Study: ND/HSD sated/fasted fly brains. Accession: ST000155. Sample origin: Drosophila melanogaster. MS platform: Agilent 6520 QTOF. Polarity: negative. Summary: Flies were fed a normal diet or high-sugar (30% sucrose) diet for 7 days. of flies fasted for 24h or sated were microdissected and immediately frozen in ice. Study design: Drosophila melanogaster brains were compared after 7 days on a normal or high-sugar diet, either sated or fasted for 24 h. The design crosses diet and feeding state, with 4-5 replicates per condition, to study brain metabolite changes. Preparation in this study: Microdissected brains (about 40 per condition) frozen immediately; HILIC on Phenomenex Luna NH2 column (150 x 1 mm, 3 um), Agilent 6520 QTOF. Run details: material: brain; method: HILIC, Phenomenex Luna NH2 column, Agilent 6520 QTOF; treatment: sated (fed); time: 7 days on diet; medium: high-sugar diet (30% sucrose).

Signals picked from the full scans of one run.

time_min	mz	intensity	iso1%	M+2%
18.85	112.041	1.8e3	-	-
18.85	134.970	8.2e2	-	-
18.85	175.163	6.4e2	-	-
18.87	218.003	6.6e2	-	-
18.89	369.989	1.1e3	-	-
18.92	116.962	1.9e3	-	-
18.92	58.031	9.3e2	-	-
18.92	70.031	7.2e2	-	-
18.94	425.984	1.1e3	-	-
18.97	173.101	9.3e2	-	-
18.97	578.823	6.4e2	-	-
19.00	255.249	9.3e2	-	-
19.02	139.040	9.0e2	-	-
19.02	171.152	7.2e2	-	-
19.04	466.957	1.3e3	-	-
19.04	139.009	1.2e3	-	-
19.04	150.950	1.1e3	-	-
19.04	192.914	1.0e3	-	-
19.04	176.990	7.9e2	-	-
19.04	114.936	6.5e2	-	-
19.05	236.999	1.6e3	-	-
19.05	370.883	1.1e3	-	-
19.05	152.058	9.0e2	-	-
19.05	247.050	8.4e2	-	-
19.05	187.108	7.7e2	-	-
19.05	73.038	7.4e2	-	-
19.05	288.919	6.7e2	-	-
19.07	136.035	1.2e3	-	-
19.07	475.849	8.7e2	-	-
19.07	274.891	8.1e2	-	-
19.07	300.061	6.9e2	-	-
19.10	248.986	1.7e3	-	-
19.10	255.244	9.3e2	-	-
19.10	956.976	9.3e2	-	-
19.10	453.227	7.2e2	-	-
19.10	388.977	6.3e2	-	-
19.12	351.018	1.6e3	-	-
19.12	347.012	1.1e3	-	-
19.12	272.897	9.1e2	-	-
19.14	363.991	1.4e3	-	-
19.14	506.967	1.2e3	-	-
19.14	619.324	8.4e2	-	-
19.14	488.962	7.8e2	-	-
19.15	326.967	2.0e3	-	-
19.15	194.949	1.8e3	-	-
19.15	516.994	1.4e3	-	-
19.15	524.981	1.1e3	-	-
19.15	427.995	1.0e3	-	-
19.15	172.013	8.9e2	-	-
19.15	558.952	7.9e2	-	-
19.15	488.969	7.7e2	-	-
19.15	594.968	7.5e2	-	-
19.15	309.115	6.7e2	-	-
19.15	137.948	6.5e2	-	-
19.17	441.967	1.8e3	-	-
19.17	122.044	1.3e3	-	-
19.17	68.059	1.2e3	-	-
19.17	356.254	1.0e3	-	-
19.17	150.946	8.4e2	-	-
19.17	138.949	7.6e2	-	-
19.17	270.980	6.9e2	-	-
19.17	535.814	6.4e2	-	-
19.19	194.945	1.9e3	-	-
19.19	576.959	1.7e3	-	-
19.19	233.936	1.6e3	-	-
19.19	326.917	1.3e3	-	-
19.19	422.004	1.2e3	-	-
19.19	462.954	7.1e2	-	-
19.20	155.956	2.0e3	-	-
19.20	335.913	1.6e3	-	-
19.20	329.034	1.5e3	-	-
19.20	306.086	1.4e3	-	-
19.20	578.822	1.0e3	-	-
19.20	176.051	1.0e3	-	-
19.20	384.983	9.1e2	-	-
19.20	621.338	8.9e2	37	-
19.20	78.966	8.7e2	-	-
19.20	114.029	7.6e2	-	-
19.22	480.967	9.1e2	-	-
19.22	414.978	8.2e2	-	-
19.24	208.944	1.8e3	-	-
19.24	166.031	1.7e3	-	-
19.24	77.048	1.3e3	-	-
19.24	534.818	1.3e3	53	59
19.24	194.913	1.3e3	-	-
19.24	518.851	1.3e3	54	-
19.24	476.845	1.2e3	-	-
19.24	318.984	1.1e3	-	-
19.24	257.934	1.0e3	-	-
19.24	176.939	9.3e2	-	-
19.24	430.848	8.6e2	-	-
19.24	188.060	6.6e2	-	-
19.25	274.891	1.7e3	-	-
19.25	456.838	1.5e3	36	39
19.25	293.900	1.4e3	-	-
19.25	132.945	1.4e3	-	-
19.25	414.882	1.3e3	-	-
19.25	198.964	1.2e3	-	-
19.25	214.923	9.1e2	-	-
19.25	133.019	8.5e2	-	-
19.25	334.866	6.6e2	-	-
19.25	371.880	6.3e2	-	-
19.27	473.848	9.8e2	-	-
19.27	644.033	7.5e2	-	-
19.27	318.893	7.4e2	-	-
19.27	408.872	7.3e2	-	-
19.27	595.319	6.3e2	-	-
19.29	426.889	1.8e3	22	-
19.29	628.057	1.7e3	-	-
19.29	234.931	1.5e3	-	-
19.29	414.876	1.4e3	42	-
19.29	440.880	1.3e3	40	-
19.29	294.892	1.3e3	-	-
19.29	112.941	1.2e3	-	-
19.29	143.116	8.6e2	-	-
19.29	260.928	7.9e2	-	-
19.29	447.067	7.9e2	-	-
19.29	302.543	7.2e2	-	-
19.30	335.904	2.1e3	-	-
19.30	330.904	1.1e3	-	-
19.30	409.195	1.0e3	-	-
19.30	490.806	7.6e2	-	-
19.30	504.863	7.5e2	-	-
19.32	370.872	1.9e3	38	-
19.32	395.871	1.4e3	-	-
19.32	412.826	1.3e3	-	-
19.32	214.918	1.1e3	-	-
19.32	259.927	8.1e2	-	-
19.32	500.845	7.1e2	-	-
19.34	444.906	1.9e3	-	-
19.34	233.928	1.7e3	-	-
19.34	996.012	1.3e3	-	-
19.34	176.985	8.7e2	-	-
19.34	365.930	8.2e2	-	-
19.34	691.979	7.8e2	-	-
19.34	439.879	7.3e2	-	-
19.34	522.882	7.0e2	-	-
19.35	340.935	1.2e3	-	-
19.35	289.952	1.2e3	-	-
19.35	270.939	9.8e2	-	-
19.35	173.111	8.5e2	-	-
19.35	430.836	8.4e2	-	-
19.35	353.858	7.3e2	-	-
19.35	114.930	6.7e2	-	-
19.35	442.869	6.6e2	-	-
19.35	983.996	6.4e2	-	-
19.37	156.947	1.9e3	-	-
19.37	234.925	1.7e3	-	-
19.37	287.954	1.5e3	-	-
19.37	198.958	1.5e3	-	-
19.37	418.907	9.8e2	-	-
19.37	138.945	9.7e2	-	-
19.37	416.270	6.9e2	-	-
19.39	534.810	1.7e3	-	-
19.39	293.894	1.2e3	-	-
19.39	587.031	1.0e3	-	-
19.39	233.047	6.7e2	-	-
19.39	380.905	6.6e2	-	-
19.40	1041.041	9.4e2	-	-
19.40	364.887	8.1e2	-	-
19.40	141.015	7.9e2	-	-
19.40	176.046	7.8e2	-	-
19.40	311.903	6.9e2	-	-
19.42	397.867	1.7e3	-	-
19.42	171.069	1.3e3	-	-
19.42	398.864	1.2e3	-	-
19.42	98.953	8.6e2	-	-
19.42	138.940	8.6e2	-	-
19.42	134.974	7.5e2	-	-
19.42	112.042	6.8e2	-	-
19.44	210.921	1.8e3	-	-
19.44	440.871	1.2e3	-	-
19.44	476.836	1.1e3	-	-
19.44	535.809	8.0e2	-	-
19.44	403.152	7.5e2	-	-
19.45	270.881	1.1e3	-	-
19.45	259.920	9.0e2	-	-
19.45	186.976	6.4e2	-	-
19.47	248.973	1.1e3	-	-
19.47	176.931	1.1e3	-	-
19.47	312.901	9.6e2	-	-
19.47	283.264	7.6e2	-	-
19.47	416.963	6.5e2	-	-
19.47	171.142	6.4e2	-	-
19.49	784.149	1.9e3	43	-
19.49	132.938	1.3e3	-	-
19.49	354.852	7.4e2	-	-
19.50	664.117	1.5e3	-	-
19.52	657.964	1.9e3	34	-
19.52	597.998	1.9e3	-	-
19.52	561.975	1.9e3	-	-
19.52	595.004	1.6e3	-	-
19.52	134.047	1.4e3	-	-
19.52	581.982	1.2e3	-	-
19.52	194.903	1.0e3	-	-
19.52	520.019	9.0e2	-	-
19.52	639.951	8.8e2	-	-
19.52	675.975	8.6e2	-	-
19.52	338.063	8.0e2	-	-
19.52	192.902	7.3e2	-	-
19.54	338.891	1.8e3	-	-
19.54	708.136	1.7e3	-	-
19.54	383.057	1.7e3	-	-
19.54	426.032	9.9e2	-	-
19.54	211.003	9.7e2	-	-
19.54	528.003	8.4e2	-	-
19.54	421.037	8.2e2	-	-
19.54	587.975	6.8e2	-	-
19.55	565.040	7.2e2	-	-
19.55	428.004	6.9e2	-	-
19.55	416.864	6.5e2	-	-
19.57	294.884	1.5e3	-	-
19.57	372.859	1.2e3	-	-
19.57	390.866	9.9e2	-	-
19.59	466.013	2.0e3	22	-
19.59	112.938	2.0e3	-	-
19.59	481.987	1.3e3	-	-
19.59	512.083	1.0e3	-	-
19.59	563.982	7.6e2	-	-
19.59	296.879	6.6e2	-	-
19.60	481.031	8.3e2	-	-
19.64	150.935	9.0e2	-	-
19.67	369.005	7.2e2	-	-
19.69	157.124	1.4e3	-	-
19.70	353.028	1.1e3	-	-
19.70	300.951	7.6e2	-	-
19.70	365.164	7.1e2	-	-
19.72	202.973	1.5e3	-	-
19.74	276.897	1.3e3	-	-
19.79	256.897	1.9e3	-	-
19.79	291.031	1.0e3	-	-
19.79	436.826	7.1e2	-	-
19.80	390.860	8.9e2	-	-
19.82	96.970	1.8e3	-	-
19.82	350.851	1.0e3	-	-
19.85	78.960	2.1e3	-	-
19.85	330.891	1.7e3	-	-
19.85	278.921	1.1e3	-	-
19.85	280.910	8.5e2	-	-
19.85	398.850	6.8e2	-	-
19.87	214.937	1.6e3	-	-
19.87	356.854	1.5e3	-	-
19.87	132.934	8.4e2	-	-
19.89	196.929	1.6e3	-	-
19.89	186.998	1.3e3	-	-
19.89	118.953	1.1e3	-	-
19.89	138.937	7.1e2	-	-
19.90	260.913	9.6e2	-	-
19.90	454.820	7.8e2	-	-
19.90	134.926	7.6e2	-	-
19.92	392.859	1.8e3	-	-
19.92	354.854	1.4e3	-	-
19.92	394.843	1.3e3	-	-
19.92	276.894	1.1e3	-	-
19.92	452.821	8.0e2	-	-
19.92	572.760	7.9e2	-	-
19.94	436.814	1.0e3	-	-
19.94	340.879	8.1e2	-	-
19.94	316.873	8.0e2	-	-
19.94	556.798	6.9e2	-	-
19.95	468.847	1.6e3	-	-
19.95	512.791	1.3e3	-	-
19.95	373.856	9.7e2	-	-
19.95	332.886	8.9e2	-	-
19.95	478.824	7.7e2	-	-
19.95	554.810	7.7e2	50	-
19.95	510.801	7.1e2	-	-
19.97	432.820	2.0e3	25	-
19.97	450.834	1.6e3	-	-
19.97	352.857	1.4e3	-	-
19.97	350.848	1.2e3	-	-
19.97	504.859	8.0e2	-	-
19.97	253.922	8.0e2	-	-
19.97	435.816	7.6e2	-	-
19.97	412.826	7.2e2	-	-
19.97	528.814	6.7e2	-	-
19.99	408.877	1.9e3	22	34
19.99	432.827	1.8e3	-	-
19.99	398.855	1.8e3	26	33
19.99	416.864	1.7e3	32	37
19.99	554.804	1.1e3	36	-
19.99	391.864	8.8e2	-	-
19.99	564.830	7.2e2	-	-
19.99	339.886	7.2e2	-	-
20.00	486.857	1.1e3	-	-
20.00	315.883	8.3e2	-	-
20.00	397.860	7.9e2	-	-
20.02	337.895	1.0e3	-	-
20.02	255.236	7.9e2	-	-
20.02	370.861	7.6e2	-	-
20.02	546.823	7.3e2	-	-
20.04	329.033	9.1e2	-	-
20.05	292.085	1.3e3	-	-
20.07	138.940	8.2e2	-	-
20.09	272.873	1.7e3	-	-
20.10	202.976	1.1e3	-	-
20.12	1002.923	1.0e3	-	-
20.14	187.000	1.8e3	-	-
20.14	212.907	7.4e2	-	-
20.15	176.977	7.4e2	-	-
20.15	134.972	7.2e2	-	-
20.15	354.042	6.8e2	-	-
20.17	167.026	1.6e3	-	-
20.17	691.980	6.9e2	-	-
20.19	210.914	1.3e3	-	-
20.19	604.070	8.5e2	-	-
20.19	416.868	7.7e2	-	-
20.22	337.900	1.1e3	-	-
20.24	254.912	9.1e2	-	-
20.25	194.936	1.8e3	-	-
20.25	255.232	9.3e2	-	-
20.27	210.916	1.8e3	-	-
20.27	274.891	1.3e3	-	-
20.27	123.038	8.0e2	-	-
20.27	150.941	7.3e2	-	-
20.29	156.945	1.7e3	-	-
20.29	175.953	7.1e2	-	-
20.29	235.915	7.1e2	-	-
20.30	416.955	6.8e2	-	-
20.32	554.123	9.8e2	-	-
20.32	138.938	9.4e2	-	-
20.32	248.971	8.0e2	-	-
20.32	98.952	7.2e2	-	-
20.34	248.976	8.0e2	-	-
20.35	428.838	1.4e3	44	54
20.37	116.929	1.8e3	-	-
20.37	192.906	1.6e3	-	-
20.37	649.099	1.3e3	-	-
20.39	176.896	1.3e3	-	-
20.39	195.908	1.3e3	-	-
20.39	351.858	1.0e3	-	-
20.39	414.873	8.5e2	-	-
20.39	506.816	6.9e2	-	-
20.40	270.884	1.5e3	-	-
20.42	207.069	1.9e3	-	-
20.42	310.902	1.8e3	-	-
20.45	314.893	7.8e2	-	-
20.49	313.895	7.6e2	-	-
20.49	212.911	6.8e2	-	-
20.50	408.874	7.0e2	-	-
20.50	329.029	6.7e2	-	-
20.52	293.892	1.0e3	-	-
20.52	432.824	7.0e2	-	-
20.54	414.868	1.0e3	-	-
20.54	198.957	7.2e2	-	-
20.54	380.904	6.5e2	-	-
20.54	408.878	6.3e2	-	-
20.55	116.965	1.7e3	-	-
20.55	390.867	1.4e3	-	-
20.55	286.915	8.5e2	-	-
20.57	552.818	7.0e2	-	-
20.57	176.045	6.9e2	-	-
20.59	306.076	1.7e3	-	-
20.59	370.020	1.4e3	-	-
20.59	257.926	9.5e2	-	-
20.59	416.961	8.0e2	-	-
20.60	440.028	2.0e3	-	-
20.60	518.005	1.5e3	-	-
20.60	384.034	1.3e3	-	-
20.60	291.085	8.5e2	-	-
20.60	400.006	8.3e2	-	-
20.60	595.981	8.2e2	-	-
20.62	386.036	8.1e2	-	-
20.62	283.263	6.4e2	-	-
20.64	186.997	7.5e2	-	-
20.67	330.900	1.4e3	-	-
20.67	150.935	7.2e2	-	-
20.69	1000.925	1.0e3	-	-
20.69	138.939	9.0e2	-	-
20.69	260.920	6.5e2	-	-
20.70	132.937	1.6e3	-	-
20.70	192.903	1.5e3	-	-
20.70	171.139	7.7e2	-	-
20.72	214.920	1.2e3	-	-
20.72	257.925	1.2e3	-	-
20.74	274.885	1.5e3	-	-
20.75	395.868	1.5e3	-	-
20.79	259.922	9.8e2	-	-
20.79	354.856	8.4e2	-	-
20.79	374.855	7.9e2	-	-
20.80	233.926	1.6e3	-	-
20.82	288.910	8.8e2	-	-
20.82	416.957	7.5e2	-	-
20.82	173.078	7.3e2	-	-
20.82	254.907	7.2e2	-	-
20.82	441.869	6.4e2	-	-
20.84	535.803	7.5e2	-	-
20.84	318.888	7.1e2	-	-
20.85	370.868	2.1e3	-	-
20.87	1030.013	7.3e2	-	-
20.87	261.072	6.4e2	-	-
20.89	490.803	7.9e2	-	-
20.89	494.944	7.5e2	-	-
20.90	208.934	1.6e3	-	-
20.90	192.905	1.2e3	-	-
20.90	275.094	8.2e2	-	-
20.90	137.025	7.8e2	-	-
20.90	432.830	7.0e2	-	-
20.94	254.910	7.3e2	-	-
20.97	194.937	2.0e3	-	-
